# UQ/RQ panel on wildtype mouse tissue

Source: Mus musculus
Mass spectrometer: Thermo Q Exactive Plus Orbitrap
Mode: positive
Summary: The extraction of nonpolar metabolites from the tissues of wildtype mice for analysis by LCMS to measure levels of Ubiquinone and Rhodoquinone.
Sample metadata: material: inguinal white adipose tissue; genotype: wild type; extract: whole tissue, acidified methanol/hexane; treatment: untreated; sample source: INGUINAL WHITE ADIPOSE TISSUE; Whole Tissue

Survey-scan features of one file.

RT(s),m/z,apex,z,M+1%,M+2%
585,857.8,1.6e4,-,-,-
585,701.4,1.6e4,-,-,-
585,605.6,3.6e4,-,-,-
585,671.7,9.2e3,-,-,-
585,761.6,1.4e4,-,-,-
585,616.8,1.0e4,-,-,-
585,605.5,4.0e4,-,-,-
585,810.6,2.6e4,-,-,-
585,734.6,2.1e4,-,-,-
585,758.6,2.0e4,-,-,-
585,853.7,1.4e4,-,-,-
585,703.6,1.4e4,-,-,-
585,786.6,4.7e4,-,-,-
585,641.4,1.9e4,-,-,-
585,782.6,1.6e4,-,-,-
586,605.6,3.1e4,-,-,-
586,744.6,2.2e4,1,54,-
586,605.6,4.2e4,1,33,-
586,604.6,1.6e4,-,-,-
586,815.7,9.9e3,-,-,-
586,702.5,9.6e3,-,-,-
586,768.6,1.9e4,-,-,-
586,703.5,1.3e4,-,-,-
586,760.6,3.5e4,-,-,-
587,758.6,1.9e4,1,59,-
587,815.7,1.1e4,-,-,-
587,601.5,2.4e4,-,-,-
587,836.5,2.4e4,-,-,-
588,606.6,1.6e4,-,-,-
588,725.5,1.1e4,1,46,-
588,846.6,1.1e4,-,-,-
588,734.6,1.7e4,-,-,-
588,840.6,1.1e4,-,-,-
588,791.6,2.1e4,-,-,-
589,601.5,2.9e4,-,-,-
589,627.5,1.8e4,-,-,-
589,605.6,3.5e4,-,-,-
590,610.2,9.2e3,-,-,-
590,786.6,3.0e4,-,-,-
591,758.6,1.4e4,-,-,-
591,605.6,2.9e4,-,-,-
592,621.4,1.0e4,-,-,-
592,649.5,9.3e3,-,-,-
592,606.6,1.2e4,1,42,-
592,603.5,2.9e4,-,-,-
593,606.6,1.2e4,-,-,-
593,744.6,1.4e4,-,-,-
594,787.6,1.3e4,-,-,-
594,610.2,1.1e4,-,-,-
594,603.5,2.9e4,-,-,-
594,602.5,1.1e4,-,-,-
595,605.5,2.6e4,-,-,-
595,604.5,1.0e4,-,-,-
596,601.5,2.6e4,-,-,-
596,603.5,2.6e4,-,-,-
597,605.5,2.5e4,-,-,-
597,663.5,2.0e4,-,-,-
597,604.5,1.1e4,-,-,-
598,603.5,2.6e4,1,44,-
598,605.5,2.4e4,-,-,-
599,605.5,2.3e4,-,-,-
600,604.5,1.1e4,-,-,-
601,634.8,8.8e3,-,-,-
601,624.9,1.5e4,-,-,-
601,634.9,1.2e4,-,-,-
601,644.8,9.0e3,-,-,-
602,614.8,1.3e4,-,-,-
602,692.8,1.0e4,-,-,-
602,620.4,9.8e3,-,-,-
604,760.6,1.6e4,-,-,-
604,605.5,1.6e4,-,-,-
604,611.2,1.1e4,-,-,-
605,603.5,2.2e4,1,48,-
605,605.5,2.1e4,-,-,-
605,605.5,2.2e4,-,-,-
606,603.5,2.3e4,1,42,-
606,720.6,1.1e4,-,-,-
606,627.5,1.2e4,-,-,-
607,603.5,2.5e4,-,-,-
607,606.6,1.0e4,-,-,-
607,605.5,2.1e4,-,-,-
608,610.2,1.8e4,-,-,-
608,603.5,2.3e4,-,-,-
608,606.5,9.6e3,1,32,-
608,758.6,1.6e4,-,-,-
608,604.5,1.1e4,-,-,-
609,603.5,2.1e4,-,-,-
609,611.2,9.8e3,-,-,-
609,612.2,8.7e3,-,-,-
609,605.5,2.1e4,1,45,-
609,744.6,1.1e4,-,-,-
611,605.5,2.3e4,1,43,17
612,604.5,8.8e3,-,-,-
613,605.5,2.3e4,-,-,-
613,601.5,2.2e4,1,48,-
613,603.5,2.4e4,1,43,17
614,604.5,1.0e4,-,-,-
614,815.7,9.4e3,-,-,-
615,603.5,2.5e4,-,-,-
615,605.5,2.2e4,1,38,-
615,760.6,2.3e4,-,-,-
616,787.6,1.5e4,-,-,-
617,605.5,2.1e4,-,-,-
618,604.5,9.3e3,-,-,-
618,764.5,1.9e4,-,-,-
619,610.2,1.9e4,-,-,-
619,603.5,2.2e4,1,45,-
619,766.5,1.3e4,-,-,-
620,663.5,2.7e4,-,-,-
620,761.6,1.2e4,-,-,-
620,611.2,1.2e4,-,-,-
620,606.6,1.0e4,-,-,-
621,627.5,1.3e4,-,-,-
621,815.7,9.9e3,-,-,-
622,836.5,1.4e4,-,-,-
622,605.5,2.0e4,-,-,-
622,610.2,1.8e4,-,-,-
623,605.5,2.2e4,-,-,-
623,855.7,8.7e3,1,71,-
623,603.5,2.1e4,-,-,-
623,766.5,1.4e4,-,-,-
623,605.5,1.9e4,1,48,-
624,787.6,1.2e4,-,-,-
625,610.2,1.7e4,-,-,-
625,605.5,1.9e4,-,-,-
625,758.6,1.5e4,-,-,-
625,815.7,9.0e3,-,-,-
626,605.5,1.9e4,-,-,-
626,764.5,1.6e4,-,-,-
626,604.5,1.1e4,-,-,-
626,602.5,1.1e4,-,-,-
627,606.6,9.6e3,-,-,-
627,604.5,9.0e3,-,-,-
627,603.5,2.5e4,-,-,-
628,765.5,9.8e3,-,-,-
628,605.5,1.9e4,-,-,-
628,612.2,9.0e3,-,-,-
629,610.2,1.7e4,-,-,-
629,605.5,2.1e4,-,-,-
629,604.5,9.3e3,-,-,-
630,605.5,1.8e4,-,-,-
630,634.5,1.3e4,-,-,-
630,760.6,2.4e4,-,-,-
630,606.6,9.6e3,-,-,-
630,740.5,8.9e3,-,-,-
630,625.4,9.1e3,-,-,-
630,729.5,8.8e3,-,-,-
631,603.5,1.9e4,-,-,-
631,605.5,1.7e4,-,-,-
632,603.5,2.2e4,-,-,-
632,605.5,1.9e4,-,-,-
633,610.2,1.7e4,-,-,-
634,610.2,1.7e4,-,-,-
634,605.5,1.9e4,-,-,-
635,664.5,2.6e4,-,-,-
636,686.2,1.2e4,-,-,-
637,603.5,2.2e4,-,-,-
637,601.5,2.2e4,-,-,-
637,604.5,1.0e4,-,-,-
638,787.6,1.4e4,-,-,-
638,605.5,1.7e4,-,-,-
639,605.5,1.6e4,-,-,-
640,760.6,2.2e4,-,-,-
640,603.5,1.9e4,-,-,-
641,610.2,1.6e4,-,-,-
641,604.5,8.9e3,-,-,-
641,605.5,2.0e4,-,-,-
642,603.5,2.0e4,-,-,-
642,605.5,1.5e4,1,50,-
643,740.5,9.9e3,-,-,-
643,605.5,1.8e4,-,-,-
643,605.5,1.6e4,-,-,-
643,611.2,1.1e4,-,-,-
645,787.6,1.3e4,-,-,-
645,663.5,3.0e4,-,-,-
647,605.5,1.8e4,-,-,-
648,603.5,2.0e4,-,-,-
648,601.5,2.1e4,-,-,-
649,605.5,1.7e4,-,-,-
649,685.3,9.5e3,-,-,-
651,627.1,1.2e4,-,-,-
651,629.1,1.2e4,-,-,-
652,605.5,1.6e4,1,43,23
652,602.8,1.2e4,-,-,-
652,603.8,1.1e4,-,-,-
652,601.8,1.1e4,-,-,-
652,604.8,1.1e4,-,-,-
653,628.1,1.2e4,-,-,-
653,615.1,9.7e3,-,-,-
655,605.6,1.4e4,-,-,-
656,663.5,2.7e4,-,-,-
657,610.2,1.5e4,-,-,-
658,605.5,1.7e4,1,41,-
660,610.2,1.5e4,-,-,-
661,603.5,1.9e4,-,-,-
661,620.5,1.3e4,-,-,-
662,605.5,1.5e4,-,-,-
662,604.5,1.1e4,-,-,-
664,663.5,3.3e4,-,-,-
664,603.5,1.9e4,-,-,-
664,611.2,1.1e4,-,-,-
665,760.6,2.1e4,-,-,-
665,605.5,1.8e4,1,47,-
665,604.5,8.7e3,-,-,-
666,603.5,2.2e4,-,-,-
666,766.5,1.7e4,-,-,-
666,760.6,2.1e4,-,-,-
666,604.5,9.2e3,-,-,-
666,605.5,1.7e4,-,-,-
666,787.6,1.4e4,-,-,-
667,603.5,2.1e4,-,-,-
669,603.5,2.0e4,-,-,-
669,786.6,2.6e4,1,51,-
670,703.6,8.7e3,-,-,-
670,605.5,1.6e4,-,-,-
670,620.5,1.3e4,-,-,-
672,605.5,1.7e4,-,-,-
672,603.5,1.8e4,-,-,-
672,603.5,1.6e4,-,-,-
672,605.5,1.5e4,-,-,-
675,603.5,1.6e4,-,-,-
676,603.5,1.8e4,-,-,-
676,605.5,1.6e4,-,-,-
676,644.5,9.4e3,-,-,-
678,605.5,1.6e4,-,-,-
678,605.5,1.4e4,1,49,-
679,603.5,1.7e4,-,-,-
679,760.6,2.2e4,-,-,-
679,605.5,1.5e4,-,-,-
680,603.5,1.8e4,-,-,-
680,605.5,1.5e4,-,-,-
681,836.5,1.2e4,-,-,-
682,603.5,1.7e4,-,-,-
682,605.5,1.6e4,-,-,-
684,605.5,1.5e4,1,47,-
686,603.5,1.7e4,-,-,-
686,605.5,1.5e4,-,-,-
688,786.6,2.8e4,-,-,-
688,603.5,1.8e4,1,48,-
689,605.5,1.6e4,-,-,-
